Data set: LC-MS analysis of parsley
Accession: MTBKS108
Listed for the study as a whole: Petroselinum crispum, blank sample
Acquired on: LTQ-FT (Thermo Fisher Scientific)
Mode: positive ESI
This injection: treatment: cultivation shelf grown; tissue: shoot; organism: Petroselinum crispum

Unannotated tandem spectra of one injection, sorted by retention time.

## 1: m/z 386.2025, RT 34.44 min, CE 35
120.863	7
131.000	7
138.921	29
202.871	24
206.964	21
225.010	53
237.087	8
259.015	62
259.905	40
273.124	12
281.196	10
294.972	71
295.922	100
299.217	16
301.184	11
302.012	15
313.080	7
323.139	16
324.402	28
340.761	40
341.412	23
343.249	68
346.284	9
350.286	7
357.259	14
368.914	59
378.038	40
378.851	14

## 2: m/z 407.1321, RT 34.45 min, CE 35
152.887	4
189.176	6
198.845	4
200.084	5
227.218	4
228.289	5
244.086	23
245.130	14
259.146	4
269.875	4
275.147	48
290.099	7
292.085	6
301.034	6
302.164	43
302.951	6
314.904	7
316.385	4
327.288	5
358.355	4
361.419	26
362.172	100
363.243	32
377.078	4
388.119	24
388.736	4
389.341	88
398.671	9

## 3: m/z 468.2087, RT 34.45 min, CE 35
143.974	5
178.040	3
202.084	4
206.071	44
270.115	6
284.113	5
293.134	5
297.855	4
303.267	5
306.205	28
311.202	3
325.985	3
334.261	6
338.231	4
346.309	10
347.194	8
368.337	30
393.200	4
417.259	8
424.394	5
431.376	10
436.326	6
438.250	9
449.526	5
450.299	100
451.224	6

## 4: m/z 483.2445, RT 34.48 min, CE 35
147.101	2
320.239	2
330.238	3
335.323	1
362.174	5
399.283	9
429.231	3
439.157	3
447.268	4
465.270	100
467.983	2

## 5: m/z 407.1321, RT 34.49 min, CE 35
121.041	4
149.070	10
181.141	8
213.057	6
237.185	4
244.277	11
245.238	14
256.260	3
275.150	31
282.698	9
288.152	8
299.280	3
301.056	6
302.260	33
305.124	4
315.236	3
317.321	4
339.833	6
347.329	4
348.127	10
361.194	36
362.269	100
363.216	20
364.257	4
371.156	17
376.320	5
388.396	37
389.228	81

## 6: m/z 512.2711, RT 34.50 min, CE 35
245.047	9
264.323	16
270.958	7
285.166	9
315.180	12
324.216	7
346.179	11
350.310	19
352.387	11
366.247	20
375.305	8
401.076	9
416.367	8
423.328	13
445.934	21
466.717	22
477.374	11
480.808	11
484.125	16
494.524	100
495.655	17
502.710	24

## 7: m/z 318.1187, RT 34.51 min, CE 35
95.876	2
109.949	2
126.163	1
138.127	4
139.002	35
155.994	100
180.034	3
272.110	3
277.062	1
290.168	3
299.239	13
300.344	24
301.012	15
309.025	2

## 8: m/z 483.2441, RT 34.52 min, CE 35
146.901	1
320.235	1
321.261	2
330.277	5
335.240	2
362.261	3
399.322	4
439.312	5
447.264	6
465.267	100
473.902	2

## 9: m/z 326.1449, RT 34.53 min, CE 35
104.926	3
127.001	2
146.920	3
215.115	1
230.918	22
249.001	10
266.106	2
268.195	10
269.188	36
270.275	4
273.106	10
290.928	100
294.271	2
296.265	2
298.321	7
308.295	10

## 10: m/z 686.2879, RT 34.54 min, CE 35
356.435	29
370.189	35
378.061	47
380.250	31
438.819	29
452.054	45
453.243	20
456.496	33
501.248	25
501.959	27
504.783	100
509.188	33
510.224	31
522.156	29
523.503	29
538.692	34
552.070	18
553.326	31
568.957	43
593.419	25
598.466	35
638.053	20
641.482	56
646.226	79
650.814	40
666.229	27
667.411	23
668.315	54

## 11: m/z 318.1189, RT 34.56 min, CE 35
110.029	2
125.992	2
138.075	5
138.940	30
156.071	100
180.084	3
288.068	1
299.161	5
300.047	5

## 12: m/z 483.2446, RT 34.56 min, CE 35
146.830	2
317.359	1
320.218	2
330.186	2
351.221	1
362.089	5
399.317	8
429.154	4
439.198	7
447.089	3
465.297	100

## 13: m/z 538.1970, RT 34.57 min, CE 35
153.836	1
161.992	2
191.111	2
240.956	4
242.215	10
248.839	6
251.253	2
254.284	4
260.266	2
272.197	100
290.041	15
291.012	2
302.757	2
307.336	2
334.114	2
346.223	5
361.877	4
370.141	29
406.293	5
419.196	3
446.101	1
479.975	3
480.583	2
494.423	2
506.528	2
520.358	28
521.274	1
527.198	3

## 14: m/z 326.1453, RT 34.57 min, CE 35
104.870	3
126.966	2
146.971	7
213.126	2
230.995	23
249.034	9
266.187	2
268.219	12
269.208	43
270.199	3
273.010	10
290.857	100
294.079	2
296.305	3
308.186	11
309.163	2

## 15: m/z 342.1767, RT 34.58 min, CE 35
116.971	9
127.025	1
134.948	4
162.907	63
178.957	52
180.059	68
207.084	6
208.100	2
245.134	1
271.078	2
279.073	1
283.280	3
284.160	2
291.153	1
291.927	1
293.349	1
297.255	34
298.183	2
301.085	2
306.138	1
312.362	3
323.268	49
324.322	100
324.960	82

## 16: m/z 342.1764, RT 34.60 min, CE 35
116.991	11
127.035	1
135.085	2
162.971	64
178.981	67
179.989	66
207.007	12
229.245	2
279.182	1
291.247	1
295.259	1
297.250	19
312.271	1
313.272	2
323.210	58
324.294	100
324.957	74
333.361	2

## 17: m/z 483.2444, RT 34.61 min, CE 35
145.119	6
147.031	6
217.142	9
218.033	6
236.225	13
267.256	8
277.153	7
291.117	8
309.119	28
321.971	6
347.150	7
361.979	7
364.671	8
366.333	7
372.258	8
404.087	11
411.050	10
419.092	8
425.206	8
439.379	10
441.132	5
444.093	6
455.228	5
467.316	100
468.533	10

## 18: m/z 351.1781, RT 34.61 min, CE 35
214.180	2
248.186	19
266.165	100
292.119	2
333.267	8
334.295	1

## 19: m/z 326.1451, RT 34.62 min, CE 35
104.936	2
127.024	1
146.931	6
162.990	1
164.031	1
213.102	1
230.959	22
249.123	7
266.235	2
268.213	11
269.221	41
270.226	4
273.099	10
281.906	1
290.889	100
294.256	1
307.283	3
308.190	12
309.158	2

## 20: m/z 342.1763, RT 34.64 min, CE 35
116.961	10
126.996	2
135.074	2
137.141	1
162.911	70
178.925	100
179.985	48
207.067	8
297.133	19
323.207	83
333.333	2

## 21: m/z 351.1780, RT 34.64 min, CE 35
214.130	2
248.137	23
266.082	100
292.199	3
333.186	7

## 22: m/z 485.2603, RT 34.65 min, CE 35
187.967	6
222.033	5
237.129	12
253.179	9
259.201	8
273.266	6
287.099	7
291.274	5
309.340	25
322.131	6
349.678	9
353.173	18
369.415	12
384.729	31
401.378	9
407.117	18
426.303	5
428.365	7
439.137	8
440.328	8
441.213	29
449.221	10
465.982	8
467.222	100
469.378	8

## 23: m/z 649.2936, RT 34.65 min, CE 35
309.344	7
311.253	7
324.888	10
342.169	7
357.284	7
366.069	20
381.246	9
427.396	6
451.223	6
486.823	7
498.268	7
502.062	8
512.399	12
516.767	13
524.022	9
526.611	7
538.522	6
543.022	36
553.234	7
573.438	16
575.315	10
588.552	24
603.684	12
605.208	23
614.454	6
629.563	7
631.072	100
641.045	9

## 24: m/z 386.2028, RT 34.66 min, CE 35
161.889	7
165.112	5
169.052	6
173.012	7
200.962	5
206.109	10
209.166	9
223.096	65
224.004	100
242.301	8
312.218	9
323.967	4
324.785	23
326.213	7
340.334	70
341.321	12
354.212	31
355.257	6
362.215	6
367.400	28
368.135	72
369.203	12
376.752	19

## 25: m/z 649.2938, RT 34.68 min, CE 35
279.187	11
302.953	20
363.188	44
384.904	13
396.387	17
408.223	16
421.189	11
424.935	21
454.828	44
468.698	31
473.116	100
496.977	13
499.121	27
511.140	29
514.956	14
517.161	13
530.309	11
543.171	50
563.089	39
567.626	20
571.538	19
587.815	68
590.281	18
605.216	15
609.582	28
613.296	28
631.413	14
637.365	18

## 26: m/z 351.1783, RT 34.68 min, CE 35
214.145	2
248.185	26
266.063	100
292.145	2
333.211	8

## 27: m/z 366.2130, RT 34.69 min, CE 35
159.077	4
204.102	8
276.343	2
278.322	1
285.173	2
312.302	6
313.111	2
321.871	3
330.314	41
331.133	13
342.743	2
348.273	100
349.156	1

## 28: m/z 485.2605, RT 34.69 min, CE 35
173.130	6
191.165	8
237.140	7
284.898	6
291.277	12
305.195	5
328.857	7
334.841	7
339.109	5
363.003	6
364.197	26
369.080	8
370.346	11
380.373	11
385.004	14
387.422	6
407.266	8
412.231	5
418.812	10
420.455	6
422.423	7
435.290	9
441.044	14
449.026	7
454.246	13
457.524	10
466.195	6
467.450	100

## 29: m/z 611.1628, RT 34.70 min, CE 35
287.138	3
473.216	34
491.261	12
497.207	3
515.278	5
527.259	10
539.181	7
545.256	14
557.198	8
575.279	25
593.166	100

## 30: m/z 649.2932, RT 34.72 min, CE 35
325.212	31
362.975	17
399.166	32
430.510	17
436.266	17
469.455	16
473.078	42
481.463	15
486.257	32
486.966	31
494.493	20
506.098	27
511.025	79
517.221	29
542.723	19
543.340	33
544.846	27
563.329	20
578.154	30
588.749	43
589.857	17
596.742	19
600.841	23
604.282	20
605.347	26
621.362	38
631.133	100
640.413	46

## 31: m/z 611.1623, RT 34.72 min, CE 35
287.157	1
449.334	1
455.091	1
473.170	36
491.227	12
497.174	3
515.189	5
527.162	10
539.262	5
545.284	13
557.222	9
575.183	27
593.242	100

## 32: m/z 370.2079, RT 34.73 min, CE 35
123.931	12
208.053	11
227.179	8
241.176	8
267.030	12
271.248	16
295.290	16
306.137	13
314.201	9
320.381	10
328.193	10
332.036	9
342.233	34
346.786	10
351.726	43
352.413	100
353.127	23
353.844	12
355.351	8
361.368	23

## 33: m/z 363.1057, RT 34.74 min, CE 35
123.069	3
130.967	2
159.063	4
183.059	7
201.180	7
243.107	3
250.040	2
254.135	2
261.112	4
272.956	2
277.173	5
278.919	2
288.352	2
291.106	2
292.300	3
293.744	2
299.254	2
301.340	2
302.758	2
309.071	5
317.252	38
319.312	11
321.301	2
343.107	2
345.133	100
346.421	6
353.798	2

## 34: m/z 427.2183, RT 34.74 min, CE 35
185.130	8
201.857	7
228.959	5
255.209	9
259.119	7
265.301	31
269.282	10
283.249	8
288.264	5
292.964	5
298.113	6
306.310	16
315.340	9
325.151	9
346.185	7
356.320	6
360.722	10
365.133	5
369.135	12
373.231	6
379.151	5
381.245	27
383.215	44
391.259	10
397.157	6
403.892	11
409.307	100
418.220	46

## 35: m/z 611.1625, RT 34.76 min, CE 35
287.203	1
473.139	33
491.253	12
497.250	3
515.141	5
527.206	10
539.280	6
545.170	13
557.258	7
575.177	27
593.183	100

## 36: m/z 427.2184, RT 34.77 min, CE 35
129.137	7
132.943	31
141.022	14
163.170	9
176.188	8
177.230	9
205.249	10
212.016	8
229.162	14
265.267	36
288.335	23
289.168	7
294.982	15
306.277	14
319.280	9
323.114	11
325.140	8
335.112	12
357.718	12
361.253	10
366.249	15
381.100	25
383.393	97
391.186	19
391.903	8
397.269	10
398.307	17
409.331	100

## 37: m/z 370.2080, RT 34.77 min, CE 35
162.852	100
170.955	13
190.966	15
203.075	12
207.982	11
209.127	21
282.294	11
310.669	6
313.190	7
324.870	16
342.388	68
351.806	99
353.262	31

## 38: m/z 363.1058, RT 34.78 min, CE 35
114.918	5
163.011	6
167.971	6
180.000	3
199.130	3
200.170	30
200.961	10
210.939	3
240.879	3
242.953	11
244.155	4
251.213	3
272.166	5
276.107	4
276.904	3
291.150	3
292.291	11
295.264	5
299.318	5
302.350	9
303.054	24
309.247	4
317.144	68
319.242	42
327.203	6
329.325	3
345.209	100
354.349	7

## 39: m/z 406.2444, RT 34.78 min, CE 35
135.995	9
244.022	28
245.191	12
254.945	7
273.154	14
275.307	8
295.050	6
317.317	7
320.161	14
346.089	13
362.243	34
362.917	11
364.311	7
370.661	9
375.358	11
388.109	100
389.289	14
391.236	20
394.348	25
394.962	24
397.251	19

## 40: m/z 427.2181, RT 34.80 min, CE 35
173.126	5
179.039	5
183.052	4
203.254	7
253.279	4
254.889	4
265.224	10
280.843	4
288.098	4
295.094	19
299.937	3
302.346	5
306.077	17
312.164	5
325.062	3
327.135	8
329.356	3
338.807	6
343.147	3
349.385	4
365.227	6
369.086	7
373.429	6
381.139	4
383.302	32
384.155	5
399.398	7
409.263	100

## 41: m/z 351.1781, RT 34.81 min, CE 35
110.956	2
130.969	1
132.991	2
135.021	3
145.049	1
147.040	1
148.998	1
163.094	2
173.118	10
175.110	1
191.079	100
209.172	2
267.269	4
268.212	4
297.204	2
311.168	1
318.206	6
333.132	1
335.229	15
336.202	10

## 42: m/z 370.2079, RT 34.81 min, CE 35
109.052	6
133.123	10
146.190	5
148.107	12
162.968	17
243.277	6
266.146	18
281.206	9
307.088	7
309.112	11
311.197	7
312.084	16
316.090	5
325.268	7
326.242	6
327.250	12
328.243	10
335.224	6
351.954	100

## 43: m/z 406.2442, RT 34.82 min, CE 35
122.059	10
204.838	7
244.069	47
263.112	10
284.289	6
285.342	9
332.242	16
337.099	9
358.747	22
360.766	27
362.354	21
365.174	12
368.102	6
372.940	12
376.403	12
379.196	9
386.735	7
388.112	100
389.160	25

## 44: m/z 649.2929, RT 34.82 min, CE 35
241.074	19
245.269	23
308.270	17
350.070	18
358.302	16
369.342	16
374.155	18
474.495	21
484.151	33
487.792	69
488.402	16
495.240	16
503.408	49
505.073	24
512.365	100
528.389	21
544.216	53
545.358	39
558.338	22
604.802	44
606.268	47
619.256	58
632.076	82
632.682	54

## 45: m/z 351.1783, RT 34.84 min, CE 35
106.968	1
118.978	1
121.019	1
131.063	1
133.036	1
135.046	3
149.073	1
163.177	1
173.117	9
175.115	1
191.077	100
209.165	3
249.099	1
267.117	5
268.113	3
297.206	3
318.218	5
335.102	14
336.148	7

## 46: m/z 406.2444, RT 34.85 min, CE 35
114.952	12
148.831	9
169.045	9
225.164	18
244.169	81
245.251	12
258.806	11
284.086	13
295.189	18
305.007	20
317.870	9
345.785	17
360.285	23
361.005	11
362.248	60
365.182	11
374.076	14
376.380	12
383.916	16
388.347	100
389.247	14
400.714	9

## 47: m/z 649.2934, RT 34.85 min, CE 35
303.046	35
316.036	28
329.787	26
345.900	58
356.934	35
372.354	48
379.341	26
386.115	28
424.273	50
425.841	28
474.512	74
476.511	57
488.785	26
511.876	33
518.008	26
534.422	40
543.222	42
563.108	30
577.231	44
580.666	28
596.241	26
606.371	37
614.118	100
620.384	35
631.545	48
632.558	100
634.692	40
646.722	53

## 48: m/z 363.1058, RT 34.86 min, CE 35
115.001	2
122.982	5
145.122	2
164.986	12
182.974	10
200.180	22
201.081	38
211.069	3
225.068	5
241.027	4
246.999	3
248.902	4
250.044	3
259.200	3
277.038	3
282.031	3
288.223	4
289.217	3
291.171	5
303.123	6
317.077	61
319.236	18
326.189	5
327.080	13
331.984	7
333.086	7
345.233	100
346.349	6

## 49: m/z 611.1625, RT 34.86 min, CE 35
287.173	2
473.126	30
474.165	30
491.157	15
492.256	9
497.190	2
498.299	2
515.233	3
516.135	6
527.131	8
528.233	8
539.286	4
540.327	5
545.160	11
546.209	11
557.193	7
558.276	9
575.185	22
576.291	27
593.212	100
594.205	98

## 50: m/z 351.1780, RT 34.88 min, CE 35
110.894	1
118.954	1
131.047	2
132.993	1
135.032	3
147.098	1
149.030	1
173.158	9
175.181	2
191.161	100
209.169	1
266.945	5
268.159	5
311.256	1
317.384	1
318.178	3
335.165	12
336.057	7

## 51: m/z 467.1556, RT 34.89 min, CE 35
136.933	16
185.947	9
195.190	10
200.978	26
217.054	10
273.302	13
283.267	16
288.171	21
300.918	17
303.052	16
304.054	20
304.943	89
367.393	23
371.213	33
382.290	15
388.340	15
402.415	31
413.353	19
415.471	15
422.933	27
431.022	52
434.088	19
449.343	100
